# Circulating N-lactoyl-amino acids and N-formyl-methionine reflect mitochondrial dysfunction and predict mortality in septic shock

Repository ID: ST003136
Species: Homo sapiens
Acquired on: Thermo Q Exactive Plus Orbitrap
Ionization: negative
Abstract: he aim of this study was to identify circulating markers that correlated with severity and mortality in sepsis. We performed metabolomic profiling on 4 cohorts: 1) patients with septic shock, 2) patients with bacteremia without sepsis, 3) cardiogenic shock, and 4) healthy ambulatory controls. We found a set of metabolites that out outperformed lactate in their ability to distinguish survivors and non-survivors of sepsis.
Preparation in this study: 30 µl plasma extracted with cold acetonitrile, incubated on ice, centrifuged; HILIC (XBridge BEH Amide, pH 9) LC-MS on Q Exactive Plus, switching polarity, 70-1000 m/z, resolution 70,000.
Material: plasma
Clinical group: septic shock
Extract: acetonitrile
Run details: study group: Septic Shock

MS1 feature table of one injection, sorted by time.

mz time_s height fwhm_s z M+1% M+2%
117.016 414 9.1e4 23 - - -
166.015 414 8.2e4 20 - - -
392.132 414 7.6e4 6 - - -
224.073 414 7.6e4 5 - - -
343.003 414 4.8e4 32 - - -
248.023 414 4.8e4 11 - - -
80.012 414 4.5e4 46 - - -
195.040 414 4.3e4 20 - - -
191.037 414 4.2e4 5 - - -
106.059 414 3.4e4 389 - - -
530.992 414 3.4e4 21 - - -
147.030 415 7.6e5 12 1 6 -
357.030 415 2.3e5 37 1 13 -
146.046 415 1.7e5 47 - - -
190.932 415 1.2e5 7 - - -
373.003 415 9.3e4 36 - - -
118.942 415 5.6e4 47 - - -
255.060 415 4.5e4 37 - - -
300.004 415 3.5e4 12 - - -
196.976 416 5.5e5 6 - - -
78.959 416 3.1e5 12 - - -
448.990 416 8.0e4 21 - - -
335.158 416 7.1e4 6 - - -
191.110 416 6.7e4 11 - - -
236.024 416 5.8e4 15 - - -
141.012 416 5.0e4 43 - - -
298.028 416 4.0e4 11 - - -
152.986 416 3.9e4 5 - - -
102.056 416 3.7e4 203 - - -
140.961 416 3.6e4 21 - - -
563.183 416 3.5e4 6 - - -
342.000 417 5.2e5 17 - - -
98.025 417 2.5e5 127 - - -
299.025 417 1.6e5 16 - - -
293.135 417 1.2e5 10 - - -
137.036 417 9.4e4 24 - - -
515.018 417 6.2e4 20 - - -
247.057 417 6.1e4 6 - - -
299.156 417 5.2e4 10 - - -
335.036 417 3.7e4 18 - - -
473.008 417 3.6e4 19 - - -
99.007 419 9.9e5 113 1 3 -
155.002 419 8.5e5 35 - - -
296.038 419 3.1e5 18 1 9 -
439.032 419 1.0e5 37 1 20 -
165.019 419 8.2e4 200 - - -
158.989 419 6.5e4 82 - - -
103.004 419 6.3e4 164 - - -
237.077 419 4.9e4 50 - - -
195.059 419 4.7e4 46 - - -
200.945 419 4.5e4 69 - - -
190.934 419 3.7e4 9 - - -
141.072 419 3.5e4 25 - - -
521.035 420 3.7e4 21 - - -
455.007 421 8.5e4 41 - - -
178.051 421 3.6e4 102 - - -
135.030 423 4.5e5 113 - - -
307.151 423 2.4e5 11 1 14 -
313.172 423 1.1e5 11 - - -
770.207 423 3.4e4 9 - - -
165.040 424 2.1e5 113 - - -
82.954 424 5.1e4 99 - - -
240.001 424 4.2e4 28 - - -
120.012 425 2.0e5 14 - - -
177.041 425 6.5e4 104 - - -
151.985 425 5.2e4 12 - - -
156.991 426 6.3e5 453 - - -
260.999 426 1.5e5 19 - - -
142.996 426 7.6e4 74 - - -
838.216 426 5.9e4 13 - - -
195.060 426 5.9e4 95 - - -
320.062 426 5.7e4 6 - - -
503.162 426 5.0e4 16 - - -
149.046 426 4.4e4 67 - - -
119.976 428 9.9e4 14 - - -
122.976 428 7.4e4 14 - - -
195.044 428 5.9e4 15 - - -
100.986 429 2.6e5 261 - - -
722.708 431 2.0e5 12 2 64 -
202.120 431 7.7e4 14 - - -
221.060 431 5.8e4 14 - - -
700.713 433 4.0e4 13 2 89 -
114.980 434 6.6e4 126 - - -
196.983 434 4.8e4 84 - - -
141.023 437 4.2e4 48 - - -
262.955 438 1.1e5 72 - - -
286.974 438 8.2e4 66 - - -
906.227 438 6.3e4 14 2 71 -
182.989 438 4.7e4 71 - - -
181.010 439 5.5e5 270 1 5 -
215.033 441 9.2e4 82 - - -
221.053 441 3.7e4 86 - - -
302.948 443 5.4e4 61 - - -
352.946 443 3.7e4 46 - - -
204.971 445 1.4e5 70 - - -
155.002 446 8.8e5 5 - - -
246.981 447 2.6e5 70 1 6 -
328.985 447 1.1e5 67 - - -
220.945 447 9.3e4 66 - - -
274.141 447 4.7e4 10 - - -
974.236 447 4.6e4 13 2 68 -
368.976 447 4.2e4 60 - - -
164.978 447 3.6e4 73 - - -
270.943 448 4.0e4 62 - - -
155.002 455 8.8e5 13 - - -
201.136 455 2.9e5 12 1 9 -
144.976 455 4.4e4 84 - - -
283.139 455 3.6e4 10 - - -
220.887 456 3.6e4 155 - - -
344.958 461 5.5e4 65 - - -
141.013 461 3.7e4 22 - - -
126.017 463 1.0e5 260 - - -
345.015 464 8.5e4 67 - - -
380.935 464 6.4e4 53 - - -
263.013 465 1.4e5 70 - - -
305.023 465 1.0e5 70 - - -
410.988 465 5.2e4 63 - - -
446.964 465 4.8e4 44 - - -
183.016 467 4.4e4 95 - - -
387.027 467 4.2e4 67 - - -
116.973 472 7.3e4 70 - - -
180.952 472 3.7e4 109 - - -
364.961 476 1.1e5 51 - - -
298.932 476 9.9e4 53 - - -
292.946 476 4.4e4 83 - - -
282.958 477 2.1e5 52 1 6 -
200.955 477 5.5e4 52 - - -
187.120 480 1.3e5 11 - - -
155.002 481 9.0e5 14 - - -
277.090 483 1.2e5 14 - - -
213.086 483 9.0e4 15 - - -
375.067 483 8.7e4 14 - - -
171.075 483 4.1e4 21 - - -
104.036 485 3.9e4 87 - - -
327.177 485 3.6e4 9 - - -
255.108 486 5.6e5 15 1 9 -
293.063 486 1.9e5 15 - - -
337.111 486 1.2e5 15 - - -
369.198 486 1.1e5 10 - - -
305.048 486 9.8e4 27 - - -
174.102 486 5.3e4 15 - - -
156.078 486 5.0e4 15 - - -
419.114 486 4.9e4 14 - - -
359.093 486 4.3e4 12 - - -
451.201 486 3.8e4 9 - - -
347.216 486 3.6e4 11 - - -
182.032 487 2.5e5 104 - - -
195.086 487 1.7e5 15 - - -
271.082 487 1.2e5 14 - - -
193.035 487 9.4e4 99 - - -
163.025 487 5.5e4 145 - - -
391.041 487 3.5e4 15 - - -
101.061 488 8.0e5 141 - - -
133.014 488 7.5e5 108 - - -
154.062 488 7.0e5 24 1 8 -
145.062 488 2.7e5 30 - - -
341.192 488 1.4e5 11 - - -
146.966 488 8.6e4 47 - - -
189.125 488 6.2e4 10 - - -
118.918 488 4.9e4 254 - - -
178.059 488 4.0e4 14 - - -
251.042 488 4.0e4 30 - - -
126.020 488 4.0e4 205 - - -
155.046 490 2.0e5 98 1 7 -
107.046 490 8.3e4 88 - - -
313.089 490 8.2e4 14 - - -
309.105 490 4.1e4 19 - - -
423.195 490 3.5e4 11 - - -
146.102 491 8.5e5 12 1 2 -
319.064 491 6.5e5 15 1 11 7
159.114 491 4.4e5 10 1 8 -
128.035 491 9.4e4 519 - - -
267.094 491 8.5e4 16 - - -
230.076 491 7.6e4 14 - - -
118.051 491 6.2e4 30 - - -
115.921 491 3.9e4 20 - - -
115.015 491 3.8e4 150 - - -
241.087 491 3.7e4 7 - - -
227.101 492 2.6e5 26 1 10 -
265.057 492 2.0e5 19 - - -
185.091 492 1.9e5 15 - - -
313.186 492 1.8e5 14 1 16 -
293.176 492 1.5e5 283 1 26 -
325.162 492 1.4e5 12 1 15 -
167.021 492 7.1e4 98 - - -
299.170 492 6.5e4 16 - - -
331.182 492 6.2e4 15 - - -
203.057 492 4.7e4 19 - - -
229.081 492 4.6e4 16 - - -
385.016 492 3.6e4 23 - - -
247.166 493 8.0e4 11 - - -
145.105 493 7.8e4 11 - - -
347.060 493 7.1e4 20 - - -
331.100 493 3.9e4 15 - - -
243.075 493 3.7e4 17 - - -
139.026 497 3.6e4 94 - - -
105.047 498 4.5e4 450 - - -
91.030 501 1.8e5 32 - - -
145.051 501 4.1e4 129 - - -
155.002 512 9.9e5 17 - - -
